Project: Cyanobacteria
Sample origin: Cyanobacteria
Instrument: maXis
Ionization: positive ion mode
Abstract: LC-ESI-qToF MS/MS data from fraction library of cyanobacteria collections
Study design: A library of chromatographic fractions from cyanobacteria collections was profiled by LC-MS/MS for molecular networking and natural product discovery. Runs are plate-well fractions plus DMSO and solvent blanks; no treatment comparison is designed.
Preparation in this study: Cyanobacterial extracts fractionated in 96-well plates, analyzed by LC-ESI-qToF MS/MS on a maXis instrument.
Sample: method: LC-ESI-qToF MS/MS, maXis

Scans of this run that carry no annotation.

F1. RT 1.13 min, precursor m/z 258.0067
242.141	7
233.996	10
214.914	8
212.059	8
199.035	9
198.948	8
196.955	28
194.148	10
189.072	9
189.006	17
178.946	100
162.997	8
150.956	7
135.959	9
134.956	32
125.133	8
101.948	15
83.041	7

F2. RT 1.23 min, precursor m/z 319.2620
303.937	6
279.052	5
258.995	9
243.990	6
242.982	19
241.994	6
241.154	6
240.988	44
240.957	6
210.948	6
198.993	5
180.984	25
164.969	14
163.976	12
162.974	100
137.173	6
133.104	6
111.008	5

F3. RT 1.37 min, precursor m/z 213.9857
197.084	8
179.964	8
177.008	9
176.009	27
147.006	22
146.005	100
139.000	9
137.996	9
137.140	12
137.084	8
137.000	71
127.890	9
119.007	11
117.003	8
116.004	34
106.998	20
97.994	9
67.981	8

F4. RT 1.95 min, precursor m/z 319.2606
317.149	7
304.021	8
293.903	7
258.998	17
251.002	15
243.003	7
242.979	7
242.002	11
240.987	61
240.895	7
238.972	7
213.961	8
182.983	7
180.985	33
164.969	7
162.973	100
160.989	6
84.962	6

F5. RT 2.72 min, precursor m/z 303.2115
301.149	97
301.073	56
286.136	56
285.209	69
285.108	59
283.085	59
262.104	53
231.042	55
223.951	100
223.097	72
205.080	58
205.022	61
204.001	53
188.067	53
182.090	56
166.070	53
135.116	54
125.060	53

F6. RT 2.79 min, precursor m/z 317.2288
315.222	100
313.083	21
294.111	23
283.116	50
262.095	22
251.125	22
247.037	21
240.986	95
240.081	25
235.918	23
217.108	28
198.091	22
180.984	37
162.974	94
151.997	22
147.043	23
136.080	21
130.085	21

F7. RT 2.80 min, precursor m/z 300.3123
298.194	53
284.196	49
280.784	34
268.036	38
264.232	32
262.104	41
260.962	31
256.125	34
229.152	29
219.096	45
186.088	48
161.102	34
144.055	31
140.145	100
134.068	32
123.116	34
105.069	34
89.989	38

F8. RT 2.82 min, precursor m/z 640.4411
638.258	50
637.287	59
623.354	58
525.268	100
508.257	65
507.256	47
506.245	57
496.094	49
483.273	70
392.101	51
387.157	49
370.176	54
351.177	54
347.151	53
285.074	47
216.182	48
178.095	59
127.019	48

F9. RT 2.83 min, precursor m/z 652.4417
650.375	18
554.262	38
553.263	100
539.309	17
539.171	12
483.255	16
468.261	13
390.381	12
382.088	12
374.996	12
365.153	16
339.124	16
318.209	13
308.125	13
290.122	15
259.136	12
238.102	13
142.046	13

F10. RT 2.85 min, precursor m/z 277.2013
275.179	49
275.106	32
275.017	82
263.130	29
260.002	42
259.095	31
247.105	29
244.149	29
219.050	33
218.008	31
186.104	30
183.861	28
182.063	30
175.058	33
164.900	31
140.988	30
131.071	32
105.070	100

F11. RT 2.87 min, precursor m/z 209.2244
207.108	41
205.796	50
193.125	38
179.005	40
173.026	59
168.040	43
167.056	38
161.055	39
158.039	46
147.080	39
146.044	45
143.876	38
139.122	100
137.080	41
136.075	43
130.062	37
109.064	41
103.955	36

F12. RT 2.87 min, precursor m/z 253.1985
251.121	19
224.027	19
222.092	19
212.141	19
208.985	19
205.049	20
203.090	18
201.051	20
178.051	18
175.999	20
175.145	23
169.024	19
166.055	23
165.054	19
163.103	19
162.092	20
135.081	19
105.069	100

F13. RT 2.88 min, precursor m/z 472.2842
470.213	100
454.222	39
454.172	21
450.222	21
397.141	23
372.195	21
307.117	21
279.113	21
264.106	27
257.156	21
256.132	21
239.083	22
232.933	21
230.115	21
183.115	22
157.132	21
136.085	22
105.029	22

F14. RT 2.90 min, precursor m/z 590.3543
588.257	20
587.310	20
527.282	20
526.286	100
511.272	20
508.277	21
433.236	19
424.215	24
412.198	21
396.225	43
327.157	19
321.193	30
320.194	36
260.140	20
225.039	19
195.051	21
184.073	35
148.034	19

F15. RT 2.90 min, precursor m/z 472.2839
470.216	100
462.707	21
455.230	30
454.223	69
453.200	29
451.200	33
436.156	39
424.107	23
396.218	23
391.074	21
351.081	21
293.174	25
196.108	22
163.170	25
161.098	25
155.068	23
131.085	22
117.072	21

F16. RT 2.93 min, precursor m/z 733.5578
702.447	39
701.448	93
588.370	22
554.393	25
553.389	43
522.331	24
521.315	48
458.250	55
410.179	23
406.233	25
380.212	33
379.207	35
337.183	25
336.180	100
333.167	31
310.199	34
304.154	45
185.160	30

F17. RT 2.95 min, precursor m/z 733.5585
731.387	14
702.452	23
701.448	47
689.834	13
553.393	26
522.313	14
521.319	46
490.274	14
459.255	21
458.255	56
379.205	20
336.180	100
310.201	20
304.156	17
186.149	28
170.117	23
154.122	20
138.089	24

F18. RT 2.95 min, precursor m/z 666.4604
568.286	25
567.277	100
526.293	10
525.270	9
523.248	10
497.269	20
483.258	9
452.223	8
403.235	10
375.216	11
333.172	21
323.118	8
311.136	10
287.119	8
243.121	8
190.094	8
161.062	8
141.050	7

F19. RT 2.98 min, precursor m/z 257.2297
255.148	58
229.135	51
228.084	53
219.098	46
218.076	53
213.162	69
213.037	41
212.964	41
197.973	45
187.124	40
163.053	50
161.103	42
159.139	46
128.066	42
124.072	40
115.057	48
110.067	40
105.069	100

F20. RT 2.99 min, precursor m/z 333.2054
331.188	100
331.149	74
289.139	74
283.226	54
282.146	50
281.144	55
267.033	57
257.973	59
232.105	50
219.097	49
217.219	51
217.078	51
215.150	64
184.045	65
182.152	56
164.944	48
163.075	65
105.069	48

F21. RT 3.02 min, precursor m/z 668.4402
666.372	36
605.896	36
587.495	33
567.276	59
525.269	90
525.145	32
462.197	35
365.189	38
349.161	80
345.163	36
333.167	48
319.669	30
315.156	37
313.141	41
287.123	100
198.152	32
169.052	38
144.088	34

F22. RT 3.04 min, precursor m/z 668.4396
666.383	25
607.352	22
567.275	22
526.271	22
525.320	21
525.271	100
507.258	30
483.257	37
351.210	29
350.164	20
349.159	20
343.203	21
342.676	20
333.166	47
322.153	21
313.154	41
293.183	27
227.139	21

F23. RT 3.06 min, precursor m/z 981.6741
979.555	94
968.396	38
851.465	85
850.472	100
809.454	29
740.315	34
666.386	36
618.350	55
507.247	30
498.139	30
420.183	50
377.195	29
314.169	77
292.177	33
291.171	39
144.102	44
143.085	30
52.056	32

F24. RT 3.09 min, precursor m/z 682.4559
680.369	18
525.263	23
510.255	18
509.253	29
507.258	19
500.760	16
499.763	25
499.265	26
434.914	15
351.164	26
349.234	15
349.163	100
331.212	16
305.135	30
287.120	21
278.236	15
263.163	18
149.019	15

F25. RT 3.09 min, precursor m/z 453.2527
451.237	75
451.209	74
450.186	85
402.668	56
371.209	64
350.105	56
309.138	62
308.243	62
287.188	54
265.258	63
261.135	56
246.112	58
179.077	60
176.032	54
162.051	100
159.083	61
139.090	57
107.049	54

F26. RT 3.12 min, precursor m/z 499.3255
490.260	57
440.241	47
437.228	48
436.721	47
434.247	40
433.758	100
427.243	38
390.700	40
356.213	43
333.662	47
320.162	54
319.665	70
280.122	68
271.120	84
214.139	39
135.097	41
134.098	43
115.087	55

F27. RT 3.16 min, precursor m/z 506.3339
498.263	48
497.271	100
449.748	53
440.232	64
406.715	49
390.698	75
342.163	48
326.140	52
320.157	81
319.664	92
281.128	58
280.124	59
272.125	78
271.118	70
257.125	65
255.135	44
172.109	59
170.095	49

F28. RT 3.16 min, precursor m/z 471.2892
471.296	100
469.297	30
468.307	34
468.203	37
464.698	31
457.270	28
416.243	31
393.150	31
391.652	31
378.863	29
319.183	28
266.747	28
240.130	32
201.105	29
198.126	28
183.117	32
172.129	27
145.016	38

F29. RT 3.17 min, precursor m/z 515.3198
513.264	69
505.256	100
495.761	46
474.321	48
464.212	44
460.692	46
399.170	47
352.197	51
335.164	46
306.147	47
281.127	50
271.036	48
260.136	46
259.123	51
220.049	48
161.894	47
134.095	78
96.041	47

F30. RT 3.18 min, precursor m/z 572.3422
525.739	13
509.283	47
508.275	100
500.158	8
490.263	17
480.272	7
424.220	9
397.228	9
396.227	20
376.126	7
320.193	7
275.174	10
259.180	8
252.091	9
249.149	10
220.125	8
210.092	9
192.132	14

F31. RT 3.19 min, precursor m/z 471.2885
468.288	77
431.763	71
409.255	68
396.713	69
395.102	65
372.197	89
340.195	87
313.108	69
243.158	71
241.108	71
220.099	69
199.148	80
191.116	64
186.151	100
175.087	73
152.987	77
152.029	69
131.090	67

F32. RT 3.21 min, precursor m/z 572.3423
510.288	11
509.278	52
508.274	100
494.262	9
491.268	15
490.257	13
479.269	10
466.227	9
424.218	18
397.228	13
396.224	32
321.177	15
320.196	23
303.163	10
276.173	12
275.174	21
223.061	11
192.136	9

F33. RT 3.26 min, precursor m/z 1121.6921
574.277	16
573.279	33
572.276	100
509.279	8
508.278	27

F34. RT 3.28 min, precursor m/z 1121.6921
574.276	12
573.280	34
572.276	100
509.280	7
508.276	21

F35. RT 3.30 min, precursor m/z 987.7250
983.565	25
845.517	56
844.515	83
774.491	16
627.414	15
626.414	21
614.362	15
572.280	41
506.275	22
470.296	22
413.277	21
356.218	100
305.188	36
219.111	33
214.142	31
186.149	24
143.081	17
115.086	31

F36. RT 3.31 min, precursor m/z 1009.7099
988.520	41
634.375	29
608.253	28
592.682	26
573.280	37
572.272	100
539.283	35
529.253	25
508.281	37
507.185	26
493.299	26
422.229	24
422.191	29
323.215	24
298.165	31
295.163	33
244.115	28
243.116	38

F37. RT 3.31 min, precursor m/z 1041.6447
1028.460	47
1023.516	51
1000.462	42
999.487	48
997.485	100
842.766	62
640.383	42
621.169	46
605.245	57
587.284	44
572.272	99
530.269	42
508.281	50
493.373	42
472.032	42
417.194	42
298.159	43
277.115	45

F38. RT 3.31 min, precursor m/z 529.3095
527.341	43
527.267	57
492.348	40
470.290	37
468.251	58
456.284	42
440.205	43
426.717	39
383.100	39
324.197	100
288.116	45
282.113	41
263.127	50
252.065	49
176.982	36
150.091	62
144.191	43
128.075	44

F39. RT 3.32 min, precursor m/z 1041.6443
1039.510	54
1024.512	61
1023.521	76
1000.513	55
998.493	82
997.517	57
997.492	49
973.434	54
720.378	58
614.808	49
572.276	100
556.275	64
544.280	66
530.260	61
529.246	61
506.201	49
444.282	89
374.212	49

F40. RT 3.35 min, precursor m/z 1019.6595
1003.543	29
1002.534	59
1001.534	100
572.276	12
513.784	10
513.286	21
422.198	10
421.195	16
420.193	60
298.156	10
295.162	15
268.129	31
244.114	13
243.111	61
215.117	41
187.121	18
150.090	35
120.080	12

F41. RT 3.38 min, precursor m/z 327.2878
325.206	100
308.225	36
287.138	30
285.273	29
247.127	42
233.228	32
197.098	28
193.130	30
192.072	28
174.133	28
173.923	28
135.116	33
135.082	38
117.068	32
113.015	32
107.084	31
95.085	34
73.062	35

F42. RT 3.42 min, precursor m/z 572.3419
570.365	23
559.801	44
535.225	28
533.255	31
529.262	23
510.298	38
509.282	50
508.276	100
449.201	25
422.654	25
396.224	38
351.138	25
345.685	23
320.194	35
317.174	36
192.135	32
173.131	23
140.108	58

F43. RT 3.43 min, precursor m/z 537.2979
535.338	62
535.274	100
535.216	42
529.248	42
528.727	38
508.231	41
501.269	40
499.206	41
362.188	45
358.163	40
335.197	38
313.665	40
308.127	58
294.119	42
273.112	39
218.073	38
150.090	92
134.057	38

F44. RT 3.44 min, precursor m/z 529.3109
459.182	42
449.208	25
420.223	19
391.178	20
382.177	26
376.153	19
368.175	24
367.176	20
360.152	20
359.164	22
337.158	27
314.200	20
308.127	69
295.160	19
286.133	25
271.074	21
151.093	22
150.091	100

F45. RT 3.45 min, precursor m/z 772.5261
754.423	62
745.427	80
740.900	60
689.879	93
651.244	61
584.754	76
557.325	70
529.238	86
482.257	100
410.205	67
406.253	92
405.262	92
393.170	63
375.196	66
355.146	61
299.125	61
210.163	59
107.051	82

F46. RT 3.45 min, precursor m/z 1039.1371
1037.587	26
1024.531	16
997.488	16
866.842	14
807.966	14
745.891	13
572.302	17
538.248	13
530.262	23
529.750	52
529.247	100
523.277	13
479.109	15
462.154	14
420.184	13
413.265	15
380.161	18
220.135	15

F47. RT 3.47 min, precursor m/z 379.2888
377.316	44
377.259	37
377.228	27
377.200	23
332.171	29
305.128	29
300.113	23
287.126	100
271.129	24
209.054	23
196.124	27
196.013	22
163.015	22
157.087	24
138.081	25
133.081	26
121.106	25
105.069	35

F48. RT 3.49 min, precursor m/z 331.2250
329.233	100
329.173	86
315.194	65
313.180	47
306.136	38
296.234	34
268.119	50
253.112	51
242.166	33
212.083	36
211.090	31
203.107	31
175.112	31
174.101	40
161.095	31
143.974	31
137.066	40
117.068	31

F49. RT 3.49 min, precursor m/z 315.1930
313.178	100
299.163	84
260.927	55
247.136	65
237.924	55
237.075	58
227.121	60
223.135	70
217.122	63
216.112	57
199.145	55
190.119	55
189.124	54
173.094	58
140.078	61
133.098	64
123.081	61
105.069	60

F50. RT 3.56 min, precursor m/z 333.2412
331.187	100
331.082	17
317.203	15
315.194	23
315.154	13
313.182	15
288.025	12
254.926	12
215.113	12
191.102	17
189.126	15
177.128	12
170.164	12
145.099	14
144.057	12
141.067	15
133.105	19
93.068	12

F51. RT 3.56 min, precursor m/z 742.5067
738.885	11
672.378	12
672.340	9
671.370	13
670.867	34
670.368	66
669.933	9
669.866	100
654.876	10
654.370	11
605.322	13
586.777	11
558.331	21
557.335	27
241.161	14
240.159	73
212.161	23
134.097	15

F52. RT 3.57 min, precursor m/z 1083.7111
1081.611	5
488.306	6
487.300	29
486.296	100
468.288	6
289.155	10

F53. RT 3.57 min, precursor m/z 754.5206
751.908	29
751.398	56
750.911	88
680.864	28
678.347	35
626.815	34
626.309	31
586.758	33
577.280	36
574.284	26
481.757	28
446.705	33
446.210	51
443.238	30
406.276	25
377.170	27
241.169	26
240.165	100

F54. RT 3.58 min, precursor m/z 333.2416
331.188	100
315.201	21
313.176	32
288.214	19
269.121	21
249.112	24
241.124	17
217.130	17
211.148	20
195.114	28
187.107	22
179.963	33
159.081	17
158.928	17
149.097	17
143.094	18
135.079	17
99.081	16

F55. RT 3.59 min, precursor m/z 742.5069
673.364	14
671.370	23
670.864	53
670.447	13
670.369	60
669.870	83
558.332	11
557.336	32
405.261	12
381.262	14
330.223	10
241.164	16
240.158	100
213.168	9
212.162	12
155.104	22
134.095	16
100.112	14

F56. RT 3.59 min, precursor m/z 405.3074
403.250	48
403.201	29
397.450	30
371.298	29
369.139	47
357.199	44
345.236	100
327.235	45
265.144	29
237.044	30
234.045	29
211.081	32
206.996	30
204.064	29
169.135	37
162.064	29
135.120	46
103.058	35

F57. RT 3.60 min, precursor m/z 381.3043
379.246	100
363.166	58
355.149	53
344.776	58
340.136	51
305.133	59
299.128	49
289.113	49
285.152	55
248.119	51
241.102	61
233.103	48
227.118	72
189.124	52
165.061	55
163.119	60
143.011	52
107.055	66

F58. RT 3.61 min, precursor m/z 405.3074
391.152	16
363.211	14
360.180	14
346.238	18
345.239	100
344.096	15
330.192	14
328.170	14
274.119	16
254.068	15
247.132	16
235.020	16
191.106	18
170.019	20
151.144	16
111.115	14
111.038	30
101.986	17

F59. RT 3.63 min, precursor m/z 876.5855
870.226	68
806.474	61
803.944	77
789.382	72
762.222	65
658.321	63
571.322	100
562.189	61
558.341	65
499.699	59
498.284	65
492.193	68
405.207	59
283.099	68
259.101	62
210.148	61
192.121	85
191.006	65

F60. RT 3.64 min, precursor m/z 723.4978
656.367	16
655.357	23
652.376	16
651.865	52
651.360	52
650.859	28
650.359	71
644.366	16
558.335	16
518.322	20
397.239	15
274.221	19
273.210	23
241.159	27
240.159	100
212.168	16
210.152	17
155.104	18

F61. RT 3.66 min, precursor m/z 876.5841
795.880	75
759.395	100
714.861	71
693.362	81
610.319	78
571.274	70
571.065	66
567.223	70
491.236	66
422.179	82
345.119	69
271.123	67
263.068	73
250.113	66
246.183	73
233.130	78
150.094	66
140.104	67

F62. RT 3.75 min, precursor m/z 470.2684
468.298	54
468.215	89
453.196	74
452.210	100
438.730	52
415.220	53
379.301	49
340.155	54
327.133	48
325.132	47
317.123	49
277.135	53
233.057	61
230.157	53
197.090	49
140.073	55
119.087	59
119.044	47

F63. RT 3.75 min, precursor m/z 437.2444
435.301	57
435.241	58
434.250	100
389.195	53
361.238	83
357.200	64
347.159	66
317.156	53
311.154	60
307.169	54
299.108	65
295.061	65
266.069	54
226.165	53
223.025	57
161.029	58
157.102	58
114.050	52

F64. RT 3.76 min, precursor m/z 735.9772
734.403	10
733.474	11
733.420	15
665.879	13
663.844	13
660.876	13
660.378	30
659.881	26
659.381	19
612.308	14
606.808	13
559.353	11
558.335	18
557.332	24
394.187	10
241.163	41
240.159	100
212.164	11

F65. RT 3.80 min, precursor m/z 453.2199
446.707	73
411.673	87
377.238	83
375.209	83
361.813	85
337.236	77
312.193	73
308.254	100
241.804	78
219.088	82
202.096	75
185.028	75
179.093	93
179.047	90
168.086	78
152.087	80
150.072	73
123.043	83

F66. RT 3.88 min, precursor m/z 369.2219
367.285	9
358.125	8
354.261	8
351.059	8
334.202	27
333.203	100
331.190	16
287.171	11
245.073	9
231.148	8
229.110	14
226.911	11
219.103	9
211.139	8
167.054	8
151.076	8
112.992	8
109.061	9

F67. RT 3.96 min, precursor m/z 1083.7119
835.222	11
761.355	11
715.436	10
686.245	13
683.132	9
583.677	11
514.241	9
488.297	30
487.299	17
486.296	100
463.143	9
441.253	10
370.199	9
353.284	10
329.181	9
290.160	9
200.135	9
183.120	12

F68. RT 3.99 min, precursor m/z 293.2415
291.197	100
291.156	34
277.216	60
275.199	51
273.216	76
251.121	34
208.091	36
197.962	46
194.059	39
173.137	43
160.131	57
157.096	35
147.116	36
134.107	38
123.080	60
121.100	34
119.081	60
99.079	34

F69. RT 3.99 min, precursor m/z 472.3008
470.211	18
452.201	12
445.237	12
442.215	52
441.223	53
440.219	100
371.209	10
362.192	11
242.767	10
234.050	20
218.105	10
218.034	23
217.022	19
199.010	17
198.023	11
165.054	10
138.074	10
134.098	15

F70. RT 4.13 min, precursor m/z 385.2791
383.220	67
370.207	51
355.161	62
350.208	52
325.214	100
309.168	69
307.134	50
305.073	72
301.117	51
282.143	58
249.045	51
211.067	51
186.094	56
184.123	52
179.106	50
173.133	50
163.109	54
142.046	48

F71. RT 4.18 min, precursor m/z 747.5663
745.396	4
743.389	4
387.240	9
386.236	20
385.235	100
325.211	4

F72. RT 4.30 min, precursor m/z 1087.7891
959.594	36
958.586	55
741.480	12
740.477	17
618.387	16
472.289	13
471.287	21
470.286	100
329.218	13
328.213	28
300.216	22
291.169	27
229.143	16
219.112	19
191.116	10
173.150	18
143.081	17
115.087	10

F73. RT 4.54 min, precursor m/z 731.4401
685.350	14
665.295	13
664.290	24
663.292	39
662.283	16
661.279	100
655.353	15
645.282	18
635.298	13
633.282	29
617.289	14
615.489	11
543.268	12
534.256	12
431.202	11
377.223	16
374.164	11
260.137	13

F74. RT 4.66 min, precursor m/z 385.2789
383.338	58
383.309	71
383.221	88
381.128	52
350.206	50
348.198	57
325.092	59
311.186	69
309.204	100
307.245	60
305.160	52
271.100	60
267.206	50
254.132	54
178.093	52
137.136	52
110.109	58
105.029	49
